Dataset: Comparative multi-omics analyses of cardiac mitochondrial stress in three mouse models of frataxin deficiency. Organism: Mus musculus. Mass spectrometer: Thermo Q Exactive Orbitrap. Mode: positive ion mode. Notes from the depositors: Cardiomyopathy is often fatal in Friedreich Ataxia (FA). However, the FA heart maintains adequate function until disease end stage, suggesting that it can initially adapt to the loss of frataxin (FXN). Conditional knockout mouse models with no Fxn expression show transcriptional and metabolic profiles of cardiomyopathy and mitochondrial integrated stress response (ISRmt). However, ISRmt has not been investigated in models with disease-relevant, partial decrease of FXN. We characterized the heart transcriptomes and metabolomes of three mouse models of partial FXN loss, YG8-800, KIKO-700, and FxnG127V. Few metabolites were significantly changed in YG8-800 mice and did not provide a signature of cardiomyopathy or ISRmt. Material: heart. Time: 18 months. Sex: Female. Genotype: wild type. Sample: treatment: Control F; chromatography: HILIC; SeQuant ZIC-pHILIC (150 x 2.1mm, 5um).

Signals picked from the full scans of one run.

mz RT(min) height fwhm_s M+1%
236.072 5.47 3.5e4 13 -
326.207 5.49 1.3e5 41 -
279.094 5.49 1.3e5 12 -
224.165 5.49 1.1e5 26 -
388.053 5.49 8.6e4 11 -
258.109 5.49 5.3e4 12 -
252.188 5.49 4.6e4 32 -
140.070 5.49 3.8e4 42 -
136.068 5.51 1.7e5 10 -
448.075 5.51 1.3e5 27 -
451.049 5.51 7.8e4 9 -
256.022 5.51 6.6e4 9 -
479.155 5.51 6.3e4 11 -
129.139 5.51 5.6e4 17 -
171.146 5.51 4.5e4 15 -
276.194 5.51 4.4e4 7 -
137.059 5.53 4.4e5 22 -
117.139 5.53 3.6e5 16 -
188.092 5.53 2.0e5 31 -
317.131 5.53 1.3e5 9 -
424.031 5.53 1.2e5 17 -
140.143 5.53 8.1e4 25 -
103.087 5.53 7.8e4 17 -
181.097 5.53 6.0e4 43 -
178.086 5.53 4.5e4 17 -
213.123 5.53 4.4e4 43 -
434.195 5.53 3.6e4 10 -
206.102 5.55 3.9e5 31 10
212.059 5.55 3.3e5 14 -
192.138 5.55 6.7e4 25 -
158.044 5.55 5.3e4 11 -
346.222 5.55 4.4e4 14 -
175.108 5.55 3.7e4 30 -
154.061 5.55 3.6e4 47 -
290.196 5.57 1.9e5 14 -
176.139 5.57 1.5e5 25 -
290.063 5.57 1.0e5 11 -
119.090 5.57 8.6e4 42 -
234.041 5.57 7.1e4 15 -
200.165 5.57 5.2e4 14 -
90.055 5.59 4.7e5 60 -
162.112 5.59 6.8e4 25 -
257.113 5.59 6.6e4 16 -
127.123 5.59 3.6e4 38 -
275.110 5.61 3.2e5 14 -
166.086 5.61 1.8e5 39 -
196.097 5.61 1.3e5 20 -
162.076 5.61 7.4e4 15 -
136.069 5.61 7.0e4 14 -
300.192 5.61 5.2e4 19 -
220.064 5.61 4.0e4 11 -
202.144 5.61 3.6e4 6 -
147.169 5.61 3.6e4 27 -
124.087 5.64 4.6e5 103 9
252.108 5.64 2.9e5 15 -
270.155 5.64 2.4e5 13 -
298.186 5.64 2.4e5 13 -
253.128 5.64 1.6e5 13 -
128.953 5.64 1.6e5 33 -
114.060 5.64 6.5e4 14 -
201.087 5.64 4.6e4 19 -
295.150 5.64 4.4e4 13 -
169.134 5.64 3.8e4 42 -
216.087 5.64 3.7e4 21 -
113.071 5.66 1.1e5 26 -
249.121 5.66 4.3e4 6 -
311.181 5.66 3.8e4 13 -
126.022 5.68 3.6e5 5 -
132.077 5.68 3.1e5 5 -
114.062 5.68 1.0e5 4 -
101.107 5.68 8.3e4 46 -
214.119 5.68 7.0e4 17 -
173.092 5.68 4.6e4 27 -
115.087 5.70 1.6e5 43 -
195.113 5.70 5.6e4 19 -
159.100 5.70 4.5e4 45 -
207.124 5.70 4.4e4 37 -
120.102 5.70 3.8e4 45 -
274.165 5.72 1.4e5 18 -
137.052 5.72 5.0e4 17 -
196.064 5.74 1.7e5 18 -
177.075 5.74 1.6e5 18 -
188.128 5.74 6.5e4 25 -
115.063 5.76 2.6e5 15 -
152.022 5.76 1.8e5 18 -
249.107 5.76 1.5e5 13 -
181.015 5.76 6.8e4 43 -
170.118 5.76 5.3e4 28 -
293.074 5.76 3.7e4 14 -
228.123 5.79 6.8e4 15 -
253.061 5.79 6.4e4 14 -
262.982 5.81 9.9e4 24 -
271.092 5.81 8.1e4 14 -
86.071 5.81 4.4e4 17 -
114.070 5.83 1.2e5 19 -
200.997 5.83 5.7e4 84 -
238.165 5.83 4.4e4 28 -
238.987 5.83 4.2e4 24 -
126.128 5.83 3.5e4 29 -
192.102 5.85 2.3e5 24 10
114.063 5.85 1.1e5 8 -
166.072 5.85 1.1e5 15 -
72.081 5.85 8.4e4 48 -
130.123 5.85 6.5e4 42 -
233.197 5.87 1.2e5 15 -
232.115 5.87 6.7e4 25 -
179.994 5.87 4.5e4 27 -
198.043 5.87 4.5e4 13 -
180.066 5.87 4.0e4 29 -
198.011 5.89 4.7e4 35 -
247.004 5.91 4.6e4 25 -
174.076 5.93 6.8e4 28 -
142.159 5.93 5.0e4 37 -
248.164 5.93 4.8e4 75 -
225.196 5.93 4.4e4 69 -
184.003 5.93 4.2e4 19 -
235.129 5.96 1.6e5 18 -
170.096 5.96 1.0e5 54 -
123.079 5.96 5.5e4 56 -
179.128 5.96 5.0e4 88 -
156.077 5.96 4.9e4 15 -
101.060 5.96 4.8e4 43 -
96.056 5.96 3.8e4 21 -
270.170 5.98 1.9e5 16 -
159.065 5.98 1.4e5 14 -
146.113 5.98 1.0e5 14 -
212.074 5.98 8.7e4 11 -
268.998 5.98 6.1e4 29 -
366.213 5.98 5.6e4 15 -
201.123 5.98 4.6e4 27 -
219.137 6.00 2.1e5 15 -
87.044 6.00 1.0e5 20 -
148.122 6.00 5.7e4 18 -
134.071 6.00 4.2e4 78 -
208.097 6.02 1.3e5 18 -
208.155 6.02 4.2e4 37 -
126.022 6.04 4.5e5 5 -
218.147 6.04 3.3e5 10 -
132.077 6.04 3.2e5 6 -
147.076 6.04 1.5e5 12 -
218.125 6.04 1.3e5 13 -
188.035 6.04 1.1e5 13 -
85.028 6.04 1.0e5 14 -
218.156 6.04 6.2e4 11 -
275.075 6.04 4.7e4 11 -
181.047 6.04 4.5e4 10 -
233.174 6.04 4.5e4 42 -
207.018 6.04 4.2e4 23 -
102.034 6.04 4.1e4 14 -
254.175 6.04 4.0e4 37 -
154.086 6.04 4.0e4 38 -
256.094 6.04 3.7e4 10 -
289.040 6.06 1.7e5 19 -
199.108 6.06 1.1e5 19 -
196.108 6.06 9.9e4 14 -
175.119 6.06 9.3e4 18 -
180.099 6.06 8.5e4 14 -
316.187 6.06 7.6e4 25 -
166.055 6.06 5.3e4 34 -
214.091 6.06 5.3e4 78 -
223.052 6.06 3.8e4 29 -
325.017 6.08 1.5e5 18 -
117.066 6.08 8.4e4 51 -
150.091 6.08 8.0e4 48 -
368.094 6.08 7.3e4 16 -
140.070 6.08 5.1e4 20 -
189.123 6.08 5.0e4 18 -
226.082 6.08 4.7e4 16 -
250.051 6.08 4.3e4 11 -
248.064 6.08 4.2e4 8 -
192.087 6.08 3.8e4 16 -
263.136 6.10 8.9e4 19 -
568.120 6.10 7.9e4 14 -
343.044 6.10 7.9e4 19 -
587.114 6.10 5.1e4 15 -
70.065 6.10 5.0e4 6 -
178.086 6.10 3.5e4 10 -
199.001 6.12 1.4e5 94 -
184.073 6.12 8.9e4 25 -
386.265 6.12 8.6e4 9 -
771.162 6.12 8.0e4 11 -
612.070 6.12 5.5e4 14 -
207.081 6.12 4.7e4 11 -
245.076 6.12 4.5e4 6 -
204.995 6.12 4.1e4 49 -
240.066 6.12 4.0e4 52 -
384.071 6.14 2.9e5 19 14
117.102 6.14 1.6e5 20 -
446.286 6.14 7.8e4 10 -
242.151 6.14 7.1e4 20 -
215.139 6.14 6.7e4 15 -
374.265 6.14 6.5e4 10 -
267.058 6.14 5.9e4 10 -
416.097 6.14 5.0e4 5 -
178.035 6.14 3.6e4 42 -
229.170 6.16 3.3e5 16 -
387.046 6.16 8.8e4 15 -
234.133 6.16 8.7e4 11 -
327.067 6.16 7.6e4 16 -
113.035 6.16 5.8e4 18 -
